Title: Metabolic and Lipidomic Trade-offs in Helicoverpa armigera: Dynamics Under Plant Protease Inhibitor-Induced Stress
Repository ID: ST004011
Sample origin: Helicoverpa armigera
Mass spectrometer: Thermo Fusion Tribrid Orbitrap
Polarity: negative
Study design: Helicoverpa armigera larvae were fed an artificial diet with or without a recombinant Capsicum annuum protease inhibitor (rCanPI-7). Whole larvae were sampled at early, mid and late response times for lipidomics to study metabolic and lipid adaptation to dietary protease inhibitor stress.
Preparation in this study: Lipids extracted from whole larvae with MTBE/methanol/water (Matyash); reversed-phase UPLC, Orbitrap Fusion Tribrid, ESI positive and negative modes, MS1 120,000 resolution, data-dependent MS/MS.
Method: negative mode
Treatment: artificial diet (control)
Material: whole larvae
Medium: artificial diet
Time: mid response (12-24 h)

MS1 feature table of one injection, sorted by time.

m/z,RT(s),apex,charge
265.9510,1025,2.8e4,-
497.1389,1025,1.4e4,-
639.8288,1025,1.2e4,-
584.8151,1025,1.1e4,-
808.7957,1025,1.1e4,-
1017.7728,1025,9.6e3,-
469.9135,1026,7.0e4,-
608.8477,1026,2.3e4,-
738.8105,1026,1.9e4,-
875.7838,1026,1.8e4,-
530.9468,1026,1.6e4,-
1011.7582,1026,1.5e4,-
461.8816,1026,1.3e4,-
768.7878,1026,1.1e4,-
323.1867,1026,9.7e3,-
978.7636,1028,3.1e4,-
676.8355,1028,2.9e4,1
705.8176,1028,2.6e4,-
909.7793,1028,2.2e4,-
375.9103,1028,2.2e4,-
546.9332,1028,1.7e4,-
787.3124,1028,1.4e4,-
944.7705,1028,1.3e4,-
333.9384,1030,4.8e4,-
721.8067,1030,1.4e4,-
599.5305,1030,1.4e4,-
603.8335,1030,1.3e4,-
776.7974,1030,1.2e4,-
720.7904,1030,1.2e4,-
802.7817,1030,1.2e4,-
935.7993,1030,1.0e4,-
581.8699,1032,1.8e4,-
942.7728,1032,1.5e4,-
614.9206,1032,1.4e4,-
240.9289,1033,5.0e4,-
710.8297,1033,3.3e4,1
904.7633,1033,1.2e4,-
1147.7332,1033,1.1e4,-
571.4984,1033,1.1e4,-
976.7663,1035,4.2e4,1
609.8464,1035,1.0e4,-
1044.7539,1037,2.7e4,-
879.7998,1037,2.2e4,-
1046.7513,1037,2.2e4,-
739.8087,1037,2.1e4,-
691.4661,1037,1.4e4,-
758.3327,1037,1.3e4,-
292.9870,1037,1.1e4,-
528.8532,1037,1.0e4,-
723.5366,1037,1.0e4,-
682.8503,1037,1.0e4,-
672.8786,1037,9.7e3,-
670.8226,1039,1.5e4,-
859.3151,1039,1.4e4,1
689.3466,1039,1.4e4,-
732.8161,1039,1.1e4,-
792.3265,1039,1.1e4,-
719.3244,1039,1.0e4,-
656.3518,1039,9.6e3,-
723.3406,1041,1.7e4,-
867.8115,1041,1.3e4,-
729.3535,1041,9.3e3,-
647.8602,1042,6.2e4,-
773.8048,1042,2.5e4,-
799.8237,1042,2.0e4,-
707.8167,1042,1.3e4,-
642.8420,1044,3.0e4,-
841.7921,1044,2.2e4,-
671.8212,1044,1.8e4,-
573.8558,1044,1.6e4,-
779.8149,1044,1.1e4,-
734.7944,1044,9.6e3,-
511.8855,1046,4.8e4,-
675.8370,1046,3.3e4,-
741.8647,1046,3.1e4,-
846.8046,1046,3.0e4,-
947.7873,1046,2.3e4,-
943.7712,1046,2.0e4,-
1113.7405,1046,1.4e4,-
757.3339,1046,1.3e4,-
744.8234,1048,3.5e4,-
607.8492,1048,2.0e4,-
1045.7531,1048,1.5e4,-
791.3278,1048,1.5e4,-
826.3206,1048,1.3e4,-
1182.7272,1048,1.2e4,-
626.3739,1048,1.0e4,-
842.7884,1050,5.7e4,-
749.8379,1050,4.2e4,-
982.7796,1050,2.3e4,-
1017.2755,1050,1.1e4,2
663.4344,1050,1.1e4,-
913.7937,1051,2.5e4,-
845.8062,1051,2.3e4,-
1049.7688,1051,2.2e4,-
809.8528,1051,2.0e4,-
649.8575,1051,1.6e4,-
681.3532,1051,1.6e4,-
806.7981,1051,1.5e4,-
874.7857,1051,1.4e4,-
715.8470,1053,7.2e4,-
812.8110,1053,3.5e4,1
743.8247,1053,3.3e4,-
811.8124,1053,3.1e4,-
1015.7746,1053,2.9e4,1
880.7986,1053,2.8e4,1
728.3549,1053,2.4e4,-
749.3408,1053,1.7e4,1
717.8450,1053,1.5e4,-
825.3215,1053,1.4e4,-
734.9098,1053,1.2e4,-
894.3083,1053,1.2e4,-
681.8503,1055,4.8e4,-
953.8005,1055,3.2e4,-
641.8432,1055,3.1e4,-
777.8184,1055,3.0e4,-
709.8309,1055,2.8e4,-
948.7860,1055,2.5e4,-
1118.7549,1055,1.8e4,-
1151.7494,1055,1.8e4,1
666.9224,1055,1.6e4,-
715.3473,1055,1.6e4,-
660.3677,1055,1.5e4,-
983.7807,1055,1.3e4,-
893.3091,1055,1.3e4,-
596.8409,1055,1.3e4,-
852.3207,1055,1.3e4,-
858.8072,1055,1.2e4,-
716.3457,1055,1.2e4,-
445.0738,1055,9.9e3,-
748.8392,1057,6.7e4,-
680.8516,1057,6.6e4,-
816.8271,1057,6.4e4,1
778.8172,1057,3.3e4,-
1089.7751,1057,3.1e4,-
981.7814,1057,2.6e4,-
914.7928,1057,2.5e4,-
817.3283,1057,1.9e4,1
1117.7565,1057,1.6e4,-
1083.7615,1057,1.5e4,-
598.9350,1057,1.5e4,-
934.7812,1057,1.3e4,-
750.8390,1057,1.2e4,-
995.2899,1057,1.2e4,-
452.9415,1057,1.1e4,-
588.9248,1057,1.0e4,-
851.8213,1059,5.6e4,-
612.8640,1059,4.5e4,1
377.0861,1059,2.4e4,-
1050.7675,1059,2.3e4,-
1185.7431,1059,2.1e4,1
694.3610,1059,2.0e4,-
885.3157,1059,1.7e4,-
784.3334,1059,1.4e4,-
1022.7888,1059,1.3e4,-
877.8407,1059,1.3e4,-
1028.7773,1059,1.3e4,2
919.3099,1059,1.2e4,-
852.8175,1060,6.6e4,1
987.7956,1060,4.9e4,-
1084.7609,1060,1.8e4,1
783.3349,1060,1.7e4,-
987.2973,1060,1.6e4,1
647.3593,1060,1.4e4,-
1090.2780,1060,1.3e4,-
1063.2777,1060,1.2e4,-
785.8333,1060,1.2e4,-
549.8911,1060,1.0e4,-
884.8145,1062,4.9e4,1
1088.7770,1062,4.0e4,-
707.8450,1062,1.2e4,-
1097.7656,1062,1.1e4,-
952.8019,1064,5.3e4,-
851.3223,1064,1.9e4,-
796.3421,1064,1.7e4,-
953.3038,1066,1.5e4,-
1021.2917,1068,1.6e4,-
631.3889,1068,1.5e4,-
1164.7508,1068,1.4e4,-
409.0972,1068,1.1e4,-
1157.2657,1068,1.1e4,1
931.0160,1068,1.0e4,-
